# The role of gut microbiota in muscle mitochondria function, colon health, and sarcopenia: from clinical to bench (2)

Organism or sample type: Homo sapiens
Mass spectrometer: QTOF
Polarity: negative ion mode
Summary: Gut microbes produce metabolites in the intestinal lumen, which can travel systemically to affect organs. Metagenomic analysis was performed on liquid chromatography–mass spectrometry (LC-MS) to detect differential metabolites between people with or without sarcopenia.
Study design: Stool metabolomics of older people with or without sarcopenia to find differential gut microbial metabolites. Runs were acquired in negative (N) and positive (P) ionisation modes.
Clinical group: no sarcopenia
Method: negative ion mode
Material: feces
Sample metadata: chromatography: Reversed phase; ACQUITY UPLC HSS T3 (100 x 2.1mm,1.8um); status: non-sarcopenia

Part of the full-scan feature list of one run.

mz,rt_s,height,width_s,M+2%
650.865,435,2.7e2,4,-
413.193,436,4.6e2,4,-
297.167,436,3.3e2,7,-
341.139,437,5.3e2,3,-
337.107,437,3.8e2,4,-
218.006,437,3.0e2,3,-
223.840,437,3.5e2,11,-
770.861,438,3.0e2,5,-
461.289,438,3.5e2,2,-
134.869,438,2.8e2,2,-
339.123,439,1.0e3,3,-
143.991,439,4.9e2,38,-
311.222,439,2.7e2,2,-
197.930,440,2.9e2,6,-
201.025,440,6.3e2,122,-
182.930,440,4.4e2,14,-
206.975,440,3.0e2,8,-
247.892,441,3.8e2,9,-
240.924,441,3.7e2,6,-
191.858,442,3.2e2,14,-
634.889,442,2.9e2,4,-
199.902,443,6.3e2,17,-
269.081,443,7.3e2,3,-
527.266,443,4.7e2,3,-
499.917,443,3.5e2,16,-
389.268,443,3.4e2,3,-
193.815,444,3.8e2,9,-
277.769,444,2.8e2,3,-
279.767,445,3.0e2,5,-
203.832,445,2.8e2,9,-
101.002,446,3.7e2,21,-
553.128,447,3.1e2,2,-
512.267,447,8.9e2,6,-
255.631,447,8.2e2,7,-
511.234,447,3.4e2,2,-
539.243,447,2.9e2,3,-
476.261,448,1.0e3,3,-
552.125,448,1.0e3,3,-
487.272,448,3.6e2,3,-
573.195,448,2.9e2,2,-
493.352,449,3.5e2,2,-
552.247,449,3.1e2,3,-
199.134,449,3.0e2,4,-
260.947,450,2.8e2,4,-
449.289,451,8.4e2,3,-
552.248,452,3.0e2,3,-
171.104,452,2.9e2,6,-
473.287,453,9.4e2,4,-
516.149,453,4.9e2,2,-
511.233,453,4.8e2,2,-
573.194,453,4.4e2,3,-
539.244,453,3.9e2,2,-
487.271,453,3.2e2,2,-
518.145,453,3.2e2,3,-
97.932,453,2.8e2,16,-
805.557,453,4.1e2,2,-
451.240,453,3.5e2,2,-
549.273,453,3.2e2,3,-
134.869,454,4.2e2,7,-
555.223,454,4.2e2,2,-
132.900,454,3.1e2,4,-
488.236,454,8.8e2,3,-
197.962,454,4.1e2,13,-
499.330,455,3.9e2,2,-
395.279,456,6.1e2,2,-
195.139,456,5.2e2,3,-
173.013,456,3.3e2,10,-
189.861,457,2.8e2,5,-
335.091,457,5.1e2,3,-
227.202,459,5.0e2,3,-
537.229,459,4.1e2,2,-
547.257,459,4.1e2,3,-
573.174,459,3.6e2,2,-
220.872,459,2.8e2,5,-
571.178,459,8.2e2,3,-
447.226,459,8.1e2,4,-
485.256,459,7.6e2,4,-
550.110,459,5.9e2,4,-
552.106,459,5.8e2,4,-
449.226,459,4.2e2,3,-
801.523,459,3.8e2,2,-
550.231,459,3.2e2,3,-
509.220,460,5.3e2,4,-
132.899,460,4.4e2,3,-
160.935,460,3.1e2,4,-
650.865,460,2.8e2,5,-
495.324,460,3.8e2,2,-
432.128,461,5.7e2,3,-
519.367,461,3.9e2,2,-
260.946,461,3.7e2,9,-
211.000,462,4.5e2,68,-
313.238,465,1.0e3,4,-
293.175,465,3.7e2,3,-
160.935,465,3.6e2,5,-
499.915,465,2.9e2,5,-
499.330,466,7.7e2,4,-
169.159,466,7.0e2,43,-
493.292,466,6.3e2,126,-
474.261,466,4.3e2,2,-
189.861,466,3.9e2,13,-
143.991,466,3.4e2,6,-
145.865,467,4.9e2,121,-
182.930,467,4.1e2,15,-
97.931,467,3.5e2,7,-
447.310,468,5.9e2,6,-
494.361,468,5.8e2,4,-
363.941,468,4.6e2,147,-
438.261,468,1.0e3,4,-
171.103,468,3.5e2,10,-
439.175,469,3.3e2,6,-
311.222,470,3.3e2,5,-
241.793,470,8.6e2,45,-
230.184,470,6.4e2,34,-
201.834,470,2.9e2,4,-
201.904,471,4.5e2,18,-
240.924,472,4.0e2,15,-
194.956,472,3.0e2,6,-
172.884,472,5.7e2,45,-
425.245,472,4.1e2,2,-
101.002,472,4.0e2,42,-
529.866,472,3.2e2,18,-
176.837,473,4.1e2,24,-
367.117,473,8.2e2,3,-
191.858,474,3.9e2,30,-
634.888,475,3.5e2,27,-
499.916,475,3.1e2,12,-
315.253,476,6.8e2,3,-
337.106,476,3.8e2,3,-
270.974,476,3.5e2,40,-
260.946,477,3.1e2,5,-
183.175,477,4.9e2,32,-
143.991,477,4.5e2,11,-
218.876,478,9.1e2,43,-
450.261,478,3.4e2,8,-
193.816,479,2.3e2,3,-
877.529,479,7.3e2,2,-
536.229,479,3.8e2,4,-
427.209,479,3.8e2,4,-
137.892,479,2.8e2,6,-
172.141,479,2.5e2,5,-
496.219,480,5.5e2,4,-
495.325,480,3.5e2,2,-
520.265,480,3.4e2,3,-
770.861,480,3.0e2,16,-
339.123,480,4.0e2,2,-
173.013,480,3.7e2,17,-
277.769,480,3.6e2,25,-
983.988,480,3.2e2,9,-
427.260,481,9.1e2,3,-
243.790,481,5.0e2,45,-
650.865,482,3.2e2,9,-
351.087,484,3.3e2,2,-
178.834,484,3.4e2,5,-
119.947,485,3.7e2,5,-
173.012,485,3.1e2,4,-
199.902,486,7.2e2,30,-
247.892,486,4.3e2,29,-
244.199,486,4.0e2,12,-
160.935,487,4.3e2,21,-
143.991,487,3.1e2,5,-
427.260,488,8.7e2,3,-
194.928,488,3.8e2,6,-
496.219,489,6.2e2,4,-
536.229,489,4.1e2,3,-
315.253,489,3.4e2,2,-
770.861,489,2.7e2,5,-
899.510,489,4.3e2,2,-
499.308,489,3.9e2,8,-
537.323,490,5.7e2,11,-
520.263,490,5.5e2,2,-
524.240,490,3.1e2,3,-
983.989,490,2.9e2,6,-
170.887,491,8.9e2,45,-
240.924,491,3.7e2,14,-
277.769,491,2.9e2,9,-
189.861,492,3.2e2,20,-
198.907,493,4.1e2,4,-
159.939,493,3.8e2,17,-
260.946,493,2.9e2,2,-
199.170,494,3.5e2,8,-
284.931,494,3.1e2,11,-
191.858,494,2.9e2,3,-
421.164,494,7.8e2,3,-
484.159,494,3.0e2,2,-
523.308,495,4.5e2,7,-
201.905,495,3.8e2,6,-
351.086,495,3.6e2,2,-
143.991,495,3.0e2,3,-
770.860,496,2.8e2,2,-
473.287,496,9.4e2,4,-
511.233,497,5.1e2,3,-
555.222,497,5.0e2,3,-
884.518,497,4.0e2,3,-
554.122,498,1.0e3,4,-
516.149,498,7.0e2,4,-
531.201,498,6.0e2,3,-
556.120,498,3.2e2,2,-
487.271,498,3.2e2,3,-
518.147,498,3.1e2,3,-
573.194,498,6.5e2,3,-
